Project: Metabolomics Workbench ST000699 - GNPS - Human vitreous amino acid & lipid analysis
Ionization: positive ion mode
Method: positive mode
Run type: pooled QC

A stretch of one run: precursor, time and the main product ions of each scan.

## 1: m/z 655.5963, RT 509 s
59.063=0.192
264.272=0.268
282.280=0.076
300.292=0.104
301.292=0.039
354.371=0.071
355.286=0.078
356.291=0.149
356.325=0.071
382.303=0.066
384.312=0.089
438.378=0.039
440.380=0.063
550.482=0.180
619.624=0.094
620.566=0.282
637.630=1.000
638.306=0.076

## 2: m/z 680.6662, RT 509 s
59.064=0.158
264.271=0.016
381.299=0.038
383.315=0.035
409.329=0.014
435.353=0.010
463.377=0.025
491.404=0.014
495.264=0.017
519.434=0.022
551.334=0.024
604.601=0.045
607.386=0.032
622.617=0.010
631.604=0.010
663.451=0.093
670.611=0.022
680.665=1.000

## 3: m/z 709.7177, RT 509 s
88.113=0.309
264.268=0.027
282.277=0.012
586.594=0.017
604.601=0.160
622.611=0.073
630.625=0.020
709.714=1.000

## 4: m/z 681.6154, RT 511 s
59.063=0.316
370.355=0.031
381.300=0.027
382.311=0.040
383.313=0.068
384.317=0.077
407.318=0.036
463.372=0.021
464.378=0.052
496.273=0.028
552.326=0.067
576.512=0.049
604.602=0.024
605.617=0.061
608.387=0.101
664.451=0.227
664.562=0.024
681.608=1.000

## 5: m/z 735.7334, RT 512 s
88.114=0.378
264.273=0.025
630.621=0.217
648.637=0.114
675.543=0.027
735.731=1.000

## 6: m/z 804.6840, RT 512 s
184.074=0.084
369.349=0.157
401.298=0.016
413.263=0.513
414.268=0.468
505.388=0.022
621.480=0.019
670.598=0.020
744.518=0.065
744.546=0.032
787.640=0.082
787.675=0.016
804.682=1.000

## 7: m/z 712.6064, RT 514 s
88.115=0.178
88.884=0.037
267.269=0.089
339.286=0.045
369.353=0.443
413.329=0.130
605.545=0.626
677.567=1.000
677.596=0.051

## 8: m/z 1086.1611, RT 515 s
221.083=0.023
534.967=0.024
608.983=0.014
668.948=0.028
742.977=0.024
788.857=0.015
788.885=0.022
802.908=0.017
802.945=0.024
816.994=0.014
831.044=0.028
876.960=0.134
891.004=0.060
965.034=0.307
1053.104=0.437
1069.128=0.320
1071.093=0.014
1086.155=1.000

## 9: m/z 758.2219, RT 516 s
147.066=0.059
149.045=0.039
207.033=0.048
221.085=0.166
267.000=0.031
281.052=0.486
295.104=0.050
299.063=0.143
326.967=0.063
341.019=0.275
355.071=0.273
359.029=0.056
415.037=0.260
429.090=0.415
503.108=0.542
741.196=0.033
755.782=0.040
758.220=1.000

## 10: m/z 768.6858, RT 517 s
88.113=0.243
184.072=0.059
282.284=0.055
361.263=0.042
579.517=0.026
579.539=0.044
627.536=0.014
668.568=0.009
706.604=0.044
763.214=0.040
768.688=1.000

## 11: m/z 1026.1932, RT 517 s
221.084=0.042
355.070=0.013
475.002=0.014
534.971=0.022
594.936=0.032
608.989=0.041
668.955=0.016
683.006=0.040
728.921=0.061
742.972=0.096
816.990=0.176
831.046=0.075
905.064=0.417
919.115=0.014
993.134=0.448
1009.164=0.150
1026.190=1.000

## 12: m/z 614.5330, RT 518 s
88.113=0.335
281.021=0.094
313.274=0.041
341.297=0.064
425.358=0.166
453.402=0.098
579.368=0.277
579.533=1.000
597.392=0.056
614.530=0.171

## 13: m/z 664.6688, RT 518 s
59.064=0.141
262.251=0.037
278.285=0.142
279.284=0.173
280.291=0.135
297.295=0.049
369.349=0.091
377.255=0.032
495.266=0.046
496.281=0.064
552.320=0.077
629.533=0.154
644.635=0.031
646.639=0.972
647.423=0.042
647.545=0.313
647.673=0.063
664.663=1.000

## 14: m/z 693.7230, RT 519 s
88.113=0.381
337.263=0.026
339.290=0.026
395.360=0.028
395.380=0.028
396.353=0.043
606.592=0.035
630.596=0.108
630.647=0.036
648.639=0.055
658.587=0.545
693.722=1.000

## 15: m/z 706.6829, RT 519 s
59.063=0.103
263.237=0.017
333.282=0.038
407.313=0.053
409.332=0.067
411.332=0.016
411.361=0.023
433.326=0.029
435.343=0.027
461.359=0.023
489.390=0.033
547.466=0.022
573.482=0.060
601.511=0.038
647.563=0.027
671.551=0.041
689.565=0.045
706.680=1.000

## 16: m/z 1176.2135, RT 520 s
221.082=0.019
742.967=0.028
816.995=0.018
862.909=0.029
876.930=0.014
876.964=0.032
891.003=0.017
950.971=0.059
965.024=0.054
1039.008=0.018
1039.048=0.103
1053.092=0.086
1069.125=0.022
1127.116=0.122
1141.165=0.130
1143.160=0.015
1159.181=0.137
1176.199=1.000

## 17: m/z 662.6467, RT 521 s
264.268=0.135
266.283=0.030
278.284=0.263
296.291=0.049
429.369=0.036
626.620=0.091
644.628=1.000
658.613=0.058

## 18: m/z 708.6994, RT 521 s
59.063=0.115
88.112=0.067
88.118=0.018
333.275=0.023
435.372=0.018
575.482=0.030
593.529=0.041
603.534=0.031
649.538=0.043
650.629=0.021
667.328=0.095
672.620=0.022
673.581=0.033
691.469=0.039
691.501=0.033
691.585=0.022
691.608=0.033
708.698=1.000

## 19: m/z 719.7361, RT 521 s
88.113=0.495
369.345=0.707
369.374=0.104
370.354=1.000
575.427=0.291
633.634=0.271
660.615=0.069
702.547=0.250
702.564=0.143
702.614=0.143

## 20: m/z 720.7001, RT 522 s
59.063=0.087
59.079=0.013
88.114=0.068
313.137=0.055
330.334=0.048
342.976=0.018
369.349=0.107
370.356=0.013
391.280=0.068
579.501=0.024
579.521=0.020
579.539=0.111
661.528=0.017
662.632=0.017
720.698=1.000

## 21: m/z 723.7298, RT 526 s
88.113=0.287
161.133=0.038
243.210=0.034
301.218=0.037
302.219=0.034
319.223=0.078
369.351=0.582
370.355=0.839
618.617=0.173
636.630=0.085
670.570=0.039
688.577=0.144
706.491=0.113
706.591=0.041
723.731=1.000

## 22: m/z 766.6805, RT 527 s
59.064=0.042
88.113=1.000
133.085=0.041
171.115=0.113
184.075=0.067
308.294=0.384
338.213=0.083
361.279=0.107
369.333=0.045
577.515=0.043
579.536=0.071
580.541=0.114
581.535=0.190
708.372=0.110
725.572=0.048
749.513=0.049
749.547=0.049
764.237=0.033

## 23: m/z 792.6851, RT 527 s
88.113=0.220
184.074=0.009
493.381=0.008
607.544=0.011
658.602=0.012
732.513=0.012
757.593=0.009
765.425=0.050
774.570=0.009
775.576=0.009
775.644=0.034
790.147=0.022
792.683=1.000

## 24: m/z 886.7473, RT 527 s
571.469=0.043
573.487=0.070
597.487=0.106
833.691=0.031
851.710=1.000
886.738=0.565

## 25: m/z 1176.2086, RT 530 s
221.085=0.025
742.972=0.039
802.939=0.034
876.954=0.090
891.014=0.064
965.031=0.338
1039.047=0.025
1053.099=0.810
1069.130=0.813
1127.119=0.025
1141.170=0.057
1159.183=0.175
1176.208=1.000

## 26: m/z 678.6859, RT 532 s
59.064=0.191
102.126=0.024
163.148=0.046
203.179=0.155
265.265=0.039
312.328=0.085
367.340=0.185
369.351=0.562
430.366=0.112
431.377=0.163
580.540=0.087
643.543=0.458
643.581=0.183
660.654=0.750
661.451=0.062
676.531=0.235
678.684=1.000

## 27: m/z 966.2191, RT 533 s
221.079=0.047
295.105=0.109
474.995=0.066
549.004=0.071
623.059=0.095
661.516=0.078
668.968=0.039
697.058=0.040
757.020=0.209
771.054=0.148
845.082=0.420
859.138=0.089
933.125=0.070
933.155=0.364
933.176=0.383
949.166=0.094
949.202=0.351
966.212=1.000

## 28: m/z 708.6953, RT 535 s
59.063=0.186
264.269=0.013
409.334=0.028
411.346=0.069
435.346=0.023
437.363=0.014
463.377=0.027
465.394=0.008
491.408=0.036
519.440=0.032
521.450=0.009
547.471=0.022
575.500=0.022
614.627=0.007
632.629=0.059
650.643=0.017
706.418=0.011
708.694=1.000

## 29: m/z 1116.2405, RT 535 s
221.086=0.042
668.948=0.025
682.995=0.020
728.922=0.031
742.972=0.029
771.087=0.030
816.993=0.066
831.042=0.044
891.005=0.035
905.060=0.167
979.091=0.020
993.135=0.246
1009.167=0.267
1067.185=0.026
1081.198=0.094
1081.239=0.024
1099.212=0.153
1116.240=1.000

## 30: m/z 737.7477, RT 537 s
88.113=0.422
264.267=0.052
614.629=0.021
632.632=0.278
650.641=0.101
702.575=0.017
737.747=1.000

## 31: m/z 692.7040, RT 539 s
59.064=0.132
307.262=0.047
393.337=0.026
577.515=0.011
627.315=0.022
634.652=0.011
657.582=0.205
674.646=0.081
675.588=0.208
675.684=0.023
692.697=1.000

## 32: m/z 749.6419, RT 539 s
59.062=0.473
252.264=0.098
264.269=0.412
282.278=0.103
369.352=0.251
370.363=0.118
381.201=0.150
432.346=0.434
433.356=0.368
433.376=0.144
450.364=0.375
614.619=0.267
616.169=0.153
632.631=1.000
650.638=0.118
650.656=0.538
709.550=0.369
731.626=0.125

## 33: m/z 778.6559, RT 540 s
88.114=0.103
221.045=0.104
237.040=0.073
467.408=0.068
473.334=0.145
489.324=0.061
491.329=0.095
549.493=0.070
575.498=0.235
575.522=0.061
577.542=0.075
617.211=0.059
672.626=0.078
710.383=0.091
725.598=0.049
743.616=0.733
761.625=0.135
778.663=1.000

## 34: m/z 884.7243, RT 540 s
184.073=0.039
277.215=0.018
309.214=0.013
523.474=0.040
563.462=0.026
573.491=0.062
575.509=0.063
587.469=0.119
589.477=0.049
597.507=0.028
599.499=0.035
601.512=0.039
611.465=0.069
613.481=0.067
849.695=0.091
867.702=0.286
867.790=0.012
884.728=1.000

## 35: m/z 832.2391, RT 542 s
147.065=0.015
221.084=0.091
266.999=0.023
281.051=0.152
295.103=0.022
299.061=0.033
341.018=0.061
355.070=0.466
400.983=0.022
415.037=0.070
429.089=0.102
489.055=0.017
503.106=0.098
577.124=0.051
815.212=0.026
829.565=0.017
832.237=1.000

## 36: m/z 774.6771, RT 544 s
88.114=0.299
184.074=0.046
221.095=0.019
384.336=0.015
475.370=0.022
501.349=0.023
658.652=0.026
712.602=0.020
714.155=0.020
714.469=0.032
715.440=0.014
731.509=0.028
757.580=0.014
757.611=0.014
772.176=0.021
774.672=1.000

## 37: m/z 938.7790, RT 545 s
575.499=0.084
576.506=0.047
577.514=0.045
599.500=0.048
601.516=0.147
621.486=0.080
623.502=0.061
647.504=0.068
903.741=1.000
938.770=0.944

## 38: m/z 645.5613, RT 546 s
147.116=0.032
215.181=0.042
243.211=0.042
273.261=0.031
277.219=0.066
287.264=0.038
365.314=0.053
367.340=0.110
369.350=1.000
645.559=0.671

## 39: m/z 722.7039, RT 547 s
59.063=0.246
88.114=0.032
369.353=0.093
425.362=0.130
437.359=0.044
449.367=0.083
463.379=0.073
477.397=0.084
547.463=0.030
561.497=0.042
575.502=0.081
646.644=0.065
646.665=0.071
686.641=0.061
687.631=0.029
704.697=0.033
705.592=0.042
722.712=1.000

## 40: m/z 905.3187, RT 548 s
88.114=0.328
89.118=0.038
301.772=0.014
631.493=0.020
846.235=0.024
869.722=0.018
893.715=0.085
893.744=0.012
905.317=1.000

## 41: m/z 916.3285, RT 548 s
102.129=0.062
261.222=0.034
597.492=0.044
598.493=0.103
599.492=0.035
600.514=0.060
602.543=0.047
814.407=0.039
880.741=1.000
881.757=0.065
916.337=0.151

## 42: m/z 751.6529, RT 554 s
59.063=0.133
88.113=0.040
88.124=0.016
89.114=0.020
163.081=0.014
365.148=0.063
365.161=0.016
369.348=0.005
370.357=0.005
383.161=0.011
383.170=0.016
391.271=0.006
495.351=0.019
550.473=0.013
734.522=0.030
751.649=1.000

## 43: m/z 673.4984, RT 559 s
148.121=0.030
149.131=0.066
161.130=0.034
175.149=0.033
258.226=0.032
285.223=0.042
287.276=0.033
303.235=0.065
305.239=0.035
358.338=0.226
368.343=0.037
369.178=0.038
369.352=0.437
370.354=0.893
371.356=0.556
638.614=1.000
640.617=0.075

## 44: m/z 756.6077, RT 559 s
337.242=0.190
355.252=0.066
397.295=0.036
415.293=0.013
416.308=0.015
696.580=0.445
714.596=0.022
756.604=1.000

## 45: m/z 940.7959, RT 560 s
575.501=0.053
577.517=0.097
578.519=0.039
579.525=0.039
603.532=0.150
623.498=0.088
625.519=0.034
649.518=0.083
905.754=1.000
940.789=0.674

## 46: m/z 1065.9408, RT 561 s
149.023=0.083
261.149=0.036
279.160=0.069
360.351=0.036
391.283=1.000
408.311=0.035
640.625=0.687
658.647=0.031
675.664=0.252
1065.934=0.206

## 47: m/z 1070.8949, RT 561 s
413.265=1.000
661.665=0.031
663.455=0.140
680.467=0.031
680.621=0.913
1070.892=0.988

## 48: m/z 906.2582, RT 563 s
221.085=0.135
281.052=0.146
295.104=0.067
299.063=0.033
341.019=0.151
355.071=0.406
359.029=0.034
369.122=0.034
400.985=0.030
415.038=0.059
429.089=0.536
489.056=0.033
503.108=0.090
577.125=0.036
651.144=0.039
889.232=0.074
903.342=0.037
906.256=1.000

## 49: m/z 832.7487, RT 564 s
88.113=0.094
355.071=0.080
519.442=0.056
521.453=1.000
533.423=0.045
547.473=0.040
549.485=0.140
559.418=0.033
561.451=0.031
573.489=0.150
575.499=0.297
575.534=0.030
587.456=0.040
601.515=0.263
603.526=0.104
815.671=0.202

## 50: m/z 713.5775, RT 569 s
345.240=0.078
439.378=0.400
440.382=0.611
467.410=0.276
468.412=0.511
495.442=0.391
496.443=1.000
523.472=0.083
524.474=0.255
552.505=0.080

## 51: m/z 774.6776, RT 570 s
88.113=0.131
184.073=0.010
264.268=0.029
355.297=0.020
490.462=0.034
492.457=0.009
492.481=0.020
501.387=0.023
518.476=0.009
518.500=0.032
520.506=0.020
521.464=0.009
535.470=0.015
551.511=0.018
715.467=0.024
756.702=0.038
757.645=0.039
774.672=1.000

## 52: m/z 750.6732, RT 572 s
88.113=0.167
439.379=0.013
451.382=0.029
453.396=0.011
465.399=0.012
477.392=0.023
479.409=0.017
491.406=0.006
493.420=0.008
505.428=0.008
521.456=0.023
549.487=0.111
563.493=0.008
563.518=0.007
575.502=0.006
577.500=0.005
577.520=0.013
750.669=1.000

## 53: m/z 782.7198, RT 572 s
59.064=0.047
88.113=0.720
125.001=0.058
184.072=1.000
239.035=0.058
477.333=0.206
495.442=0.084
523.471=0.189
523.493=0.043
551.502=0.910
551.528=0.155
599.486=0.115
723.522=0.177
729.617=0.051
747.613=0.116
747.651=0.103
747.673=0.077
765.647=0.182

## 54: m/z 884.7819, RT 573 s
573.487=1.000
575.502=0.526
597.488=0.046
599.500=0.068
601.519=0.128
613.481=0.042
625.509=0.033
849.686=0.040
867.705=0.307

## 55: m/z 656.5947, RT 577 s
243.209=0.037
271.224=0.057
309.047=0.052
369.352=1.000
383.332=0.031
439.382=0.072
591.373=0.101
621.407=0.065
639.567=0.100
639.594=0.036
656.591=0.366

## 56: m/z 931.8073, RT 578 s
59.063=0.028
578.518=0.006
605.543=0.006
770.638=0.005
846.672=0.009
866.572=0.010
871.627=0.101
871.686=0.007
872.647=0.007
896.768=0.015
928.774=0.006
931.798=1.000

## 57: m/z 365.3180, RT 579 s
69.072=0.018
81.075=0.030
121.101=0.008
163.164=0.009
183.117=0.020
197.134=0.132
211.146=0.145
225.168=0.044
237.172=0.034
243.905=0.035
253.196=0.035
365.322=1.000

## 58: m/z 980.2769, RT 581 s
147.065=0.019
207.032=0.028
221.084=0.124
281.051=0.218
295.103=0.071
299.061=0.069
341.018=0.118
355.070=0.282
359.028=0.027
369.122=0.049
415.036=0.095
429.088=0.389
503.106=0.373
577.125=0.018
725.160=0.021
963.249=0.102
977.117=0.039
980.272=1.000

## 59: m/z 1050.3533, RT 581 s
88.113=0.396
184.072=0.017
1050.350=1.000

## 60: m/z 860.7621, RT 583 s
549.487=1.000
573.485=0.043
575.506=0.126
577.516=0.069
587.467=0.031
601.521=0.042
843.702=0.160

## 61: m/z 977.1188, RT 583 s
102.127=1.000
678.543=0.134

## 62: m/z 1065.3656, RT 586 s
60.086=0.033
102.128=0.479
184.074=0.160
1065.354=1.000

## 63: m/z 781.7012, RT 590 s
59.064=0.107
481.420=0.007
493.334=0.019
494.341=0.005
508.420=0.007
522.466=0.006
551.505=0.006
579.526=0.014
580.515=0.012
580.545=0.008
598.486=0.005
661.276=0.006
722.484=0.013
746.619=0.058
764.648=0.013
779.172=0.008
779.216=0.005
781.697=1.000

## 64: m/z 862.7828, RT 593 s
88.113=0.251
547.468=0.011
549.485=0.068
563.463=0.015
575.502=0.311
577.521=0.103
589.484=0.012
603.535=0.180
845.723=0.038
860.007=0.011
862.778=1.000

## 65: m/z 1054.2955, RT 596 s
207.033=0.025
221.085=0.128
281.051=0.180
295.103=0.080
299.062=0.059
341.018=0.084
355.070=0.349
369.122=0.057
415.037=0.079
429.089=0.292
489.055=0.025
503.107=0.290
577.126=0.115
799.182=0.021
1021.236=0.020
1037.270=0.150
1050.898=0.041
1054.293=1.000

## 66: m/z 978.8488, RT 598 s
60.085=0.053
102.128=1.000
152.078=0.075
190.153=0.031
547.477=0.036
597.479=0.139
623.518=0.057
849.703=0.089
918.615=0.046
925.794=0.139
943.771=0.192
943.804=0.230
943.819=0.045
961.613=0.094
961.790=0.071
961.810=0.057
961.854=0.047

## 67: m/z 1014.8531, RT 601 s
88.113=0.119
516.418=0.024
573.487=0.015
625.512=0.030
850.680=0.067
850.716=0.036
875.729=0.020
949.660=0.020
949.723=0.070
953.694=0.023
954.606=0.011
954.701=0.140
954.762=0.015
955.665=0.042
996.679=0.015
997.733=0.012
997.771=0.012
1014.844=1.000

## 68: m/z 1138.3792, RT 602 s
102.127=0.367
284.296=0.047
1138.393=1.000

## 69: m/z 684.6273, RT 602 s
81.071=0.031
175.146=0.039
233.230=0.038
287.273=0.032
355.074=0.047
369.354=1.000
387.366=0.045
467.421=0.036
649.589=0.080
667.591=0.048
684.627=0.525

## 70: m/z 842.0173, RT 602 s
88.112=0.274
89.116=0.032
184.074=0.093
544.542=1.000
581.557=0.165
842.012=0.199

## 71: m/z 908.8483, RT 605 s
337.273=0.118
561.488=0.465
575.504=0.475
587.502=1.000
589.515=0.146
597.483=0.196
599.500=0.435
601.517=0.204
609.488=0.145
610.589=0.207
611.502=0.756
613.515=0.132
623.504=0.302
635.504=0.227
649.515=0.397
873.729=0.119
890.830=0.999
891.740=0.869

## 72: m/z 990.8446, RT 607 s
88.114=0.192
575.489=0.006
601.512=0.016
679.557=0.008
841.499=0.006
909.528=0.007
927.536=0.008
931.633=0.006
973.654=0.020
990.845=1.000

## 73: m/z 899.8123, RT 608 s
262.221=0.042
575.500=0.039
576.503=0.039
577.511=0.046
578.508=0.048
597.481=0.045
598.492=0.218
599.495=0.523
600.502=0.778
601.509=0.941
602.516=0.926
603.523=0.511
604.529=0.440
625.508=0.057
626.510=0.058
864.744=0.102
882.751=1.000
896.869=0.043

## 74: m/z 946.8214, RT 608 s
311.238=0.051
337.273=0.041
339.289=0.048
599.503=0.287
601.518=1.000
623.501=0.052
625.517=0.310
627.532=0.040
647.503=0.284
649.519=0.308
651.538=0.031
673.518=0.036
929.757=0.303
